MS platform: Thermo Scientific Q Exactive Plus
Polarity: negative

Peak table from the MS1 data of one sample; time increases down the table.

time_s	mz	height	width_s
818	421.2198	1.4e5	2
818	789.1956	9.2e5	3
818	828.2078	4.8e5	3
818	806.1862	2.8e5	3
818	234.1508	2.1e5	2
818	466.2954	1.9e5	3
818	709.0408	1.5e5	4
819	505.3037	2.9e5	2
819	312.2556	1.5e5	2
820	853.2346	5.6e5	5
820	892.2479	3.2e5	4
820	870.2258	2.0e5	4
820	430.3009	8.0e4	3
821	316.9485	1.2e5	19
821	413.3034	1.2e5	2
821	271.2288	1.8e5	3
821	917.2509	3.4e5	4
821	956.2460	2.2e5	3
821	934.2422	1.5e5	3
822	248.9613	2.4e5	19
822	287.9723	2.2e5	19
822	180.9739	2.2e5	49
822	571.2905	1.7e5	6
822	326.9833	1.5e5	19
823	399.3239	5.3e5	3
823	475.3291	1.6e5	3
823	505.3034	1.4e5	3
823	1020.2613	1.4e5	4
823	998.2396	1.1e5	4
824	537.3298	5.0e5	3
824	438.3350	2.2e5	3
824	346.2398	1.0e5	2
824	576.3407	9.9e4	3
824	982.2522	8.5e4	5
824	326.2711	1.3e5	3
825	645.3274	2.0e5	6
825	165.0414	1.6e5	3
825	495.2815	1.1e5	7
825	981.2487	2.2e5	5
825	269.2132	1.9e5	3
825	398.3287	8.6e4	3
825	1045.2639	1.9e5	3
825	212.9379	1.6e5	11
825	312.2555	1.4e5	3
825	325.2006	1.4e5	3
825	355.9596	1.4e5	19
825	891.2564	1.2e5	2
825	394.9708	7.8e4	18
826	1109.2580	1.5e5	3
826	99.9261	1.3e5	50
826	283.2287	1.1e5	3
826	538.1803	8.0e4	4
827	295.2287	3.7e5	6
827	279.2338	1.4e5	7
827	955.2543	1.0e5	2
827	220.9663	7.7e4	19
827	1173.2716	7.3e4	3
827	151.9969	3.1e5	21
827	152.9786	2.3e5	20
827	173.9790	1.8e5	28
827	219.9847	1.8e5	19
827	129.9761	1.3e5	21
828	115.9210	8.3e5	24
828	84.9910	7.7e5	43
828	191.0081	5.6e5	31
828	101.9811	4.7e5	36
828	432.2800	1.9e5	2
828	367.1102	1.3e5	2
828	258.9957	1.3e5	20
829	443.3142	8.6e4	4
830	317.2343	4.2e5	3
830	251.9489	1.0e5	22
831	361.2607	8.0e5	3
831	537.3298	4.2e5	4
831	524.3067	2.4e5	5
831	537.3646	1.8e5	3
831	576.3407	1.6e5	4
831	429.2482	1.1e5	3
831	725.1599	8.9e4	4
831	581.3923	7.7e4	3
831	301.1669	7.0e5	3
831	405.2869	5.6e5	3
831	656.2526	4.9e5	3
831	449.3133	4.3e5	3
831	337.1439	3.7e5	3
831	493.3391	3.2e5	3
831	853.2344	1.1e5	4
831	84.0079	1.0e5	6
831	401.0921	1.0e5	3
832	427.2826	1.7e5	3
832	249.1504	1.7e5	2
832	410.2535	1.6e5	3
832	789.1953	1.1e5	5
832	449.2648	1.0e5	3
832	480.3106	9.8e4	3
832	917.2508	1.3e5	4
833	475.3440	5.1e5	3
833	981.2481	9.9e4	4
834	446.3287	3.2e5	3
834	462.1817	1.8e5	3
834	298.0067	1.5e5	27
834	563.3452	1.4e5	3
834	1045.2628	9.0e4	3
834	365.9942	7.8e4	20
834	423.1707	7.5e4	3
835	353.2132	9.4e5	3
835	356.1874	1.9e5	2
835	569.3342	1.7e5	4
836	412.3442	9.1e5	3
836	399.1851	6.4e5	5
836	342.2118	4.7e5	3
836	382.1825	2.0e5	5
836	187.9424	1.9e5	5
836	348.2226	1.8e5	4
836	132.8682	1.7e5	6
836	486.1937	1.4e5	3
836	398.1776	1.3e5	4
836	503.2228	1.0e5	5
836	98.9393	8.5e4	7
837	231.9323	8.0e5	5
837	300.2454	7.0e5	4
837	386.2921	6.7e5	3
837	495.3104	6.5e5	5
837	689.4962	5.2e5	5
837	440.1876	4.5e5	3
837	325.1842	3.0e5	3
837	525.3085	2.5e5	3
837	101.9339	2.4e5	5
837	943.7935	2.1e5	4
837	479.3216	1.7e5	3
837	699.4509	1.4e5	3
837	653.4456	1.3e5	4
837	691.5414	1.1e5	41
837	714.5090	1.1e5	6
837	365.2706	1.1e5	7
837	339.2001	9.5e4	5
837	491.3213	8.1e4	6
837	640.5531	2.6e5	3
837	97.4390	2.3e5	4
837	300.2776	2.3e5	5
837	453.2630	1.8e5	6
837	297.9819	1.6e5	4
837	727.4133	1.4e5	3
837	300.5414	1.3e5	4
837	134.8654	1.2e5	5
837	232.9320	8.8e4	4
837	313.1656	7.4e4	14
838	384.2765	7.6e5	6
838	483.2432	5.4e5	5
838	298.7106	2.2e5	5
838	433.2967	1.6e5	3
838	350.2718	1.4e5	2
838	478.2952	9.9e4	5
838	85.0126	8.0e4	5
839	389.2708	8.7e5	3
839	481.2816	4.2e5	2
839	357.2192	2.1e5	6
839	384.2374	1.8e5	2
839	677.5255	8.2e4	39
839	406.2584	5.1e5	4
839	728.5074	7.2e4	3
840	474.2460	2.6e5	4
840	80.0119	1.3e5	5
840	513.2569	7.9e4	4
840	435.2349	3.9e5	9
841	358.2528	8.0e5	3
841	437.2554	4.5e5	3
841	385.2712	3.3e5	3
841	563.3450	2.2e5	3
841	622.5425	1.8e5	2
841	112.9879	8.5e4	4
841	602.3562	7.2e4	3
842	480.3106	7.0e5	4
842	190.9290	2.2e5	5
842	293.2495	1.5e5	3
842	342.2117	1.1e5	3
842	322.2762	1.0e5	3
842	323.2600	1.8e5	3
842	298.0066	1.3e5	5
842	146.9390	1.2e5	5
842	258.9955	1.0e5	5
842	336.2555	8.4e4	3
843	490.3400	2.0e5	3
843	479.3390	1.4e5	4
843	659.3709	8.5e4	4
844	451.3288	8.1e5	3
844	312.1726	2.8e5	14
844	269.2130	8.2e4	5
845	393.2292	5.5e5	3
845	333.2210	5.1e5	3
845	397.1696	3.1e5	3
845	595.4956	2.8e5	3
845	433.2193	2.4e5	3
845	335.2183	1.9e5	3
845	374.2919	1.4e5	3
845	410.2920	1.4e5	3
845	597.5117	1.1e5	3
845	392.2485	1.1e5	7
845	484.1779	1.1e5	3
845	443.1747	1.1e5	4
